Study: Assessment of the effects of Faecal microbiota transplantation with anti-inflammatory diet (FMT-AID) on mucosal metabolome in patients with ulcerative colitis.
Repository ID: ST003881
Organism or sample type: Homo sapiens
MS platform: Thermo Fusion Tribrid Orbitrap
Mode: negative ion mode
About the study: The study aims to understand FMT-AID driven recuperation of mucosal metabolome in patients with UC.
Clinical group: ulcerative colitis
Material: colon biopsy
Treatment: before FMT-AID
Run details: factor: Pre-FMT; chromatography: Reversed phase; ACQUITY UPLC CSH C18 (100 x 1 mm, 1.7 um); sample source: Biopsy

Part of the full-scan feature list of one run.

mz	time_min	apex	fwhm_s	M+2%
403.1402	8.16	1.5e4	7	-
136.8915	8.16	1.4e4	75	-
375.1450	8.16	1.4e4	7	-
220.0617	8.16	1.1e4	7	-
542.2837	8.16	8.9e3	9	-
173.0819	8.19	1.1e5	11	-
373.1295	8.19	6.8e4	9	-
344.0524	8.19	5.2e4	11	-
364.1251	8.19	3.1e4	187	-
486.2572	8.19	2.5e4	7	-
279.0423	8.19	2.2e4	14	-
535.2414	8.19	1.8e4	7	-
369.2186	8.19	1.7e4	7	-
441.3085	8.19	1.5e4	7	-
251.0309	8.19	1.1e4	78	-
297.1346	8.19	1.1e4	12	-
561.2240	8.19	9.9e3	9	-
265.0719	8.19	9.5e3	12	-
259.0101	8.19	8.5e3	48	-
977.5324	8.22	1.1e5	7	-
220.0980	8.22	1.0e5	9	-
715.4000	8.22	6.0e4	5	-
485.1667	8.22	5.8e4	9	-
209.0456	8.22	3.4e4	14	-
528.2679	8.22	3.3e4	7	-
649.7702	8.22	2.6e4	7	-
203.1289	8.22	1.8e4	9	-
200.0928	8.22	1.2e4	478	-
242.1763	8.22	8.4e3	23	-
655.3678	8.25	4.7e4	5	-
157.0869	8.25	1.9e4	37	-
224.0024	8.25	1.3e4	64	-
271.9294	8.25	8.3e3	20	-
319.1301	8.28	1.8e4	12	-
390.2401	8.28	1.8e4	9	-
181.0142	8.28	1.2e4	94	-
441.2356	8.28	1.2e4	16	-
221.0816	8.28	1.0e4	23	-
241.1083	8.31	1.3e5	9	-
323.0087	8.31	8.4e4	9	-
810.4052	8.31	6.7e4	7	-
329.0257	8.31	6.5e4	9	-
149.0607	8.31	3.9e4	9	-
457.3035	8.31	3.8e4	7	-
278.0283	8.31	3.5e4	7	-
390.9961	8.31	3.4e4	5	-
397.0131	8.31	2.4e4	9	-
289.0388	8.31	2.4e4	9	-
207.0299	8.31	2.2e4	18	-
292.9761	8.31	2.2e4	7	-
189.1132	8.31	1.0e4	43	-
589.3036	8.34	6.0e4	7	-
222.0772	8.34	5.6e4	28	-
376.1338	8.34	5.5e4	7	-
354.2036	8.34	4.5e4	9	-
732.3900	8.34	3.6e4	7	-
587.2881	8.34	2.3e4	7	-
569.2258	8.34	2.1e4	12	-
231.1239	8.34	1.9e4	9	-
254.0543	8.34	1.7e4	116	-
372.2143	8.34	1.6e4	9	-
150.0018	8.34	1.4e4	18	-
287.1502	8.37	5.1e4	9	-
515.2184	8.37	5.1e4	7	-
239.1290	8.37	4.5e4	11	-
337.1230	8.37	3.3e4	7	-
432.1813	8.37	2.9e4	5	-
422.1757	8.37	1.9e4	7	-
400.1914	8.37	1.8e4	7	-
455.3241	8.37	1.2e4	7	-
68.9955	8.37	8.3e3	37	-
209.0795	8.40	6.0e4	9	-
571.2647	8.40	5.9e4	7	-
415.0532	8.40	4.8e4	7	-
823.4366	8.40	4.6e4	7	-
90.9940	8.40	4.4e4	9	-
484.0090	8.40	4.2e4	7	-
355.1037	8.40	3.7e4	14	-
287.0233	8.40	2.1e4	76	-
271.0502	8.40	1.5e4	7	-
513.2346	8.40	1.4e4	9	-
927.4689	8.40	1.1e4	7	-
248.0725	8.40	9.5e3	55	-
202.9970	8.43	5.6e4	114	-
627.3728	8.43	2.9e4	7	-
514.3247	8.43	2.6e4	7	-
237.1134	8.43	2.3e4	14	-
276.0489	8.43	2.2e4	14	-
232.1014	8.43	1.7e4	9	-
381.1921	8.43	1.2e4	21	-
431.2288	8.43	1.1e4	11	-
145.0869	8.46	1.1e5	12	-
565.1303	8.46	8.9e4	12	-
171.1026	8.46	7.5e4	9	-
300.0879	8.46	5.0e4	25	-
851.4089	8.46	4.8e4	7	-
273.1247	8.46	3.5e4	9	-
331.1301	8.46	3.0e4	12	-
452.1500	8.46	2.9e4	9	-
352.1768	8.46	2.4e4	5	-
255.1141	8.46	2.1e4	12	-
267.0811	8.46	2.1e4	23	-
267.5458	8.46	1.3e4	110	-
617.7375	8.46	8.1e3	9	-
245.1396	8.49	4.0e4	12	-
385.0931	8.49	2.4e4	23	-
289.1295	8.49	1.5e4	7	-
258.0205	8.49	1.5e4	87	-
203.1289	8.49	1.3e4	12	-
354.1927	8.49	1.1e4	11	-
179.0713	8.49	8.1e3	32	-
349.1408	8.49	7.9e3	9	-
772.3378	8.52	6.0e4	16	-
200.1292	8.52	5.7e4	9	-
90.9941	8.52	4.6e4	37	-
266.0362	8.52	4.0e4	116	-
330.0985	8.52	2.2e4	21	-
211.0976	8.52	2.0e4	36	-
375.1199	8.52	1.6e4	9	-
238.0181	8.52	1.2e4	60	-
941.4457	8.54	1.3e5	7	-
91.0056	8.54	4.3e4	7	-
537.1618	8.54	3.0e4	7	-
177.0556	8.54	2.8e4	11	-
285.0917	8.54	2.1e4	7	-
345.2285	8.54	1.7e4	16	-
294.9539	8.54	1.6e4	76	-
203.4987	8.54	1.2e4	91	-
89.0257	8.54	1.1e4	23	-
268.9549	8.54	1.1e4	82	-
176.9520	8.54	8.9e3	44	-
202.0721	8.54	8.4e3	25	-
259.1189	8.54	8.1e3	28	-
317.1508	8.57	5.0e4	14	-
360.2393	8.57	2.2e4	7	-
182.0751	8.57	1.7e4	407	-
286.0949	8.57	1.3e4	7	-
388.1881	8.57	1.1e4	7	-
388.0941	8.57	9.1e3	14	-
178.9573	8.57	8.7e3	60	-
199.0976	8.60	7.9e4	12	-
267.0440	8.60	5.1e4	107	-
716.3630	8.60	3.4e4	7	-
451.2564	8.60	2.3e4	7	-
180.0158	8.60	1.9e4	130	-
343.2128	8.60	1.9e4	30	-
155.0713	8.60	1.3e4	55	-
281.1508	8.60	1.3e4	11	-
317.0780	8.60	1.2e4	18	-
209.0949	8.60	1.0e4	43	-
255.1240	8.60	9.0e3	30	-
281.0159	8.63	6.8e4	7	-
617.3673	8.63	4.7e4	5	-
283.0129	8.63	2.4e4	7	-
244.9717	8.63	2.1e4	89	-
440.8891	8.63	2.1e4	59	-
543.2282	8.63	2.1e4	11	-
319.1665	8.63	1.4e4	16	-
430.0683	8.63	1.1e4	34	-
273.1346	8.63	1.1e4	21	-
185.0819	8.66	3.1e4	57	-
297.0982	8.66	2.1e4	7	-
172.9914	8.66	2.1e4	85	-
204.9566	8.66	2.0e4	130	-
143.0712	8.66	1.7e4	92	-
383.0445	8.66	1.6e4	59	-
299.0896	8.66	1.3e4	16	-
130.9288	8.66	1.2e4	16	-
251.1290	8.66	7.9e3	9	-
146.9385	8.69	4.2e4	98	-
195.0663	8.69	2.6e4	12	-
185.0383	8.69	2.1e4	103	-
579.2536	8.69	1.4e4	7	-
218.9724	8.69	1.2e4	66	-
102.9486	8.69	9.2e3	37	-
174.9606	8.69	8.1e3	55	-
267.1240	8.72	9.7e4	7	-
283.1189	8.72	9.0e4	7	-
159.1026	8.72	8.5e4	7	-
258.1712	8.72	7.3e4	7	-
178.0509	8.72	3.3e4	16	-
183.0299	8.72	2.5e4	197	-
444.1926	8.72	2.3e4	7	-
407.2078	8.72	1.7e4	9	-
285.0519	8.72	1.4e4	21	-
316.0828	8.72	1.2e4	11	-
223.0284	8.72	1.2e4	7	-
239.0927	8.72	1.1e4	21	-
193.9917	8.75	1.1e5	64	-
190.9284	8.75	9.0e4	96	-
313.1196	8.75	3.5e4	12	-
171.0121	8.75	2.0e4	78	-
453.2722	8.75	1.8e4	9	-
305.1068	8.75	1.1e4	30	-
260.9023	8.75	1.1e4	75	-
236.0256	8.75	1.0e4	25	-
232.9928	8.75	9.0e3	39	-
112.9723	8.75	8.6e3	48	-
378.9186	8.78	7.2e4	53	-
231.0516	8.78	2.7e4	94	-
223.0971	8.78	2.6e4	9	-
266.0179	8.78	1.6e4	117	-
279.1239	8.78	1.5e4	9	-
320.8866	8.78	1.3e4	75	-
215.9218	8.78	1.2e4	78	-
207.0662	8.78	1.2e4	28	-
196.0107	8.78	1.0e4	78	-
304.0465	8.78	1.0e4	52	-
187.0400	8.78	9.3e3	7	-
224.0619	8.78	8.5e3	25	-
507.2239	8.78	8.2e3	16	-
405.1921	8.81	8.1e4	7	-
163.0400	8.81	5.4e4	105	-
246.0750	8.81	2.8e4	105	-
233.0573	8.81	1.6e4	103	-
508.8764	8.81	1.4e4	46	-
243.9470	8.81	1.3e4	57	-
257.1396	8.81	1.1e4	62	-
253.9188	8.81	1.1e4	169	-
141.0192	8.81	7.9e3	48	-
287.1403	8.84	4.8e4	9	-
154.9740	8.84	3.1e4	130	-
213.1133	8.84	2.9e4	18	-
299.0528	8.84	2.5e4	11	-
265.1084	8.84	1.9e4	11	-
213.0153	8.84	1.8e4	48	-
379.1876	8.84	1.5e4	9	-
387.2391	8.84	1.2e4	9	-
253.1447	8.84	1.0e4	12	-
323.1249	8.84	9.5e3	34	-
299.0399	8.84	8.9e3	16	-
91.0130	8.87	4.9e4	11	-
293.1608	8.87	4.0e4	9	-
208.0074	8.87	3.9e4	52	-
587.7636	8.87	2.9e4	7	-
372.9016	8.87	2.8e4	57	-
298.0724	8.87	2.2e4	23	-
257.1661	8.87	1.7e4	11	-
112.9989	8.87	1.7e4	18	-
232.9148	8.87	1.4e4	53	-
390.8745	8.87	1.1e4	50	-
88.0039	8.87	8.9e3	27	-
303.9137	8.87	8.7e3	14	-
389.2547	8.87	8.3e3	11	-
89.0335	8.87	8.0e3	27	-
294.9860	8.90	8.5e4	12	-
248.9805	8.90	7.9e4	12	-
583.2567	8.90	5.6e4	7	-
258.9160	8.90	2.3e4	59	-
148.9389	8.90	1.2e4	101	-
232.9319	8.90	1.1e4	75	-
223.0977	8.93	6.9e4	9	-
214.1449	8.93	4.6e4	9	-
541.2658	8.93	4.1e4	9	-
194.9243	8.93	4.1e4	62	-
638.2758	8.93	3.2e4	9	-
421.1870	8.93	3.2e4	7	-
236.0929	8.93	3.0e4	25	-
198.9316	8.93	2.3e4	59	-
300.0387	8.93	1.6e4	21	-
339.1815	8.93	1.5e4	9	-
409.2236	8.93	1.5e4	39	-
452.2117	8.93	1.3e4	7	-
84.9905	8.93	1.2e4	96	-
306.9193	8.93	1.1e4	52	-
368.8897	8.93	1.0e4	39	-
328.0828	8.93	9.8e3	18	-
360.1852	8.93	9.7e3	9	-
259.9338	8.93	9.4e3	23	-
369.0552	8.96	7.2e4	34	-
407.2077	8.96	6.0e4	7	-
260.9165	8.96	3.5e4	60	-
240.0515	8.96	3.1e4	12	-
656.2863	8.96	2.7e4	9	-
385.1871	8.96	2.7e4	9	-
496.1561	8.96	2.3e4	7	-
91.0136	8.96	2.2e4	11	-
316.2131	8.96	2.0e4	20	-
708.1892	8.96	2.0e4	9	-
302.1975	8.96	1.6e4	11	-
125.0355	8.96	1.1e4	187	-
301.2022	8.96	9.5e3	7	-
159.1026	8.99	8.2e4	9	-
367.0186	8.99	4.1e4	20	-
154.9904	8.99	4.1e4	7	-
267.1240	8.99	3.4e4	9	-
828.4522	8.99	2.9e4	7	-
225.1133	8.99	2.7e4	12	-
458.2762	8.99	1.6e4	11	-
255.0413	8.99	1.5e4	23	-
539.2502	8.99	1.5e4	9	-
299.0412	8.99	1.2e4	12	-
119.9468	8.99	9.1e3	57	-
450.2071	9.02	5.1e4	7	-
295.1665	9.02	3.0e4	7	-
662.1475	9.02	2.8e4	7	-
166.0509	9.02	2.7e4	18	-
287.1502	9.02	2.2e4	16	-
514.8935	9.02	1.7e4	43	-
221.9867	9.02	1.6e4	57	-
353.1609	9.02	1.4e4	7	-
413.2184	9.02	1.2e4	21	-
418.2812	9.02	1.0e4	7	-
299.9244	9.02	9.8e3	144	-
551.2343	9.02	8.3e3	12	-
272.1869	9.05	9.1e4	7	-
483.2349	9.05	8.3e4	5	-
489.2132	9.05	7.4e4	5	-
253.1083	9.05	6.0e4	11	-
395.1826	9.05	6.0e4	7	-
543.1569	9.05	5.7e4	7	-
580.0866	9.05	3.9e4	7	-
209.0820	9.05	3.3e4	9	-
257.0491	9.05	2.3e4	62	-
232.0003	9.05	1.5e4	73	-
130.9286	9.05	1.2e4	27	-
183.1026	9.05	9.7e3	53	-
145.9416	9.05	9.5e3	59	-
458.8619	9.05	9.0e3	41	-
548.1487	9.08	1.1e5	7	-
516.1380	9.08	4.2e4	7	-
417.2133	9.08	2.2e4	9	-
635.7958	9.08	1.8e4	7	-
283.1553	9.08	1.6e4	25	-
287.6119	9.08	1.1e4	80	-
387.2390	9.08	9.3e3	7	-
248.0725	9.08	8.8e3	27	-
313.0469	9.08	7.9e3	48	-
192.9289	9.11	9.8e4	151	-
385.2234	9.11	7.8e4	7	-
432.2427	9.11	3.4e4	11	-
527.2503	9.11	1.1e4	7	-
255.1604	9.11	1.0e4	27	-
310.9311	9.14	1.2e5	60	-
169.0870	9.14	8.4e4	14	-
140.9860	9.14	6.2e4	212	-
325.1660	9.14	6.0e4	12	-
146.9232	9.14	5.2e4	148	-
102.9566	9.14	5.1e4	76	-
384.9355	9.14	3.0e4	48	-
113.9888	9.14	2.9e4	322	-
235.0977	9.14	2.3e4	11	-
396.8913	9.14	1.7e4	46	-
326.9035	9.14	1.7e4	57	-
452.9230	9.14	1.6e4	48	-
262.9119	9.14	1.4e4	59	-
299.9192	9.14	1.3e4	84	-
383.2078	9.14	1.2e4	30	-
300.9023	9.14	1.2e4	53	-
330.8994	9.14	1.1e4	48	-
405.2052	9.14	1.1e4	18	-
285.1710	9.14	8.2e3	16	-
316.9480	9.17	8.0e4	48	-
173.1183	9.17	4.0e4	11	-
446.9060	9.17	3.1e4	48	-
328.9039	9.17	3.0e4	50	-
613.2936	9.17	2.0e4	12	-
491.2865	9.17	2.0e4	11	-
238.9318	9.17	1.7e4	50	-
267.0876	9.17	1.6e4	7	-
255.0728	9.17	1.6e4	12	-
322.8869	9.17	1.6e4	59	-
676.1632	9.17	1.5e4	22	-
112.9990	9.17	1.5e4	21	-
394.8911	9.17	1.2e4	50	-
224.0566	9.17	1.1e4	7	-
299.2594	9.17	1.1e4	18	-
213.9639	9.17	9.8e3	71	-
257.9191	9.17	8.7e3	39	-
514.2779	9.17	8.5e3	14	-
237.1135	9.20	6.1e4	7	-
241.1447	9.20	4.5e4	11	-
225.1497	9.20	3.9e4	7	-
625.2619	9.20	2.6e4	9	-
226.9661	9.20	2.5e4	48	-
148.9187	9.20	2.2e4	85	-
307.1188	9.20	2.1e4	7	-
211.1340	9.20	2.1e4	14	-
199.1340	9.20	2.0e4	12	-
353.2003	9.20	1.9e4	21	-
371.2440	9.20	1.7e4	21	-
464.3148	9.20	1.6e4	48	-
463.3024	9.20	1.3e4	48	-
320.0348	9.20	1.2e4	41	-
208.9216	9.20	1.2e4	16	-
180.8996	9.20	1.1e4	44	-
375.2754	9.20	1.1e4	25	-
407.1876	9.20	9.5e3	12	-
289.1059	9.23	7.4e4	7	-
357.0933	9.23	5.1e4	5	-
415.2704	9.23	2.2e4	7	-
302.6336	9.23	1.4e4	23	-
297.1709	9.23	1.0e4	9	-
333.1354	9.23	9.4e3	14	-
227.1290	9.26	5.2e4	11	-
278.1530	9.26	5.2e4	7	-
367.2128	9.26	4.6e4	23	-
437.2158	9.26	2.8e4	9	-
279.1239	9.26	2.1e4	11	-
335.1017	9.26	1.3e4	7	-
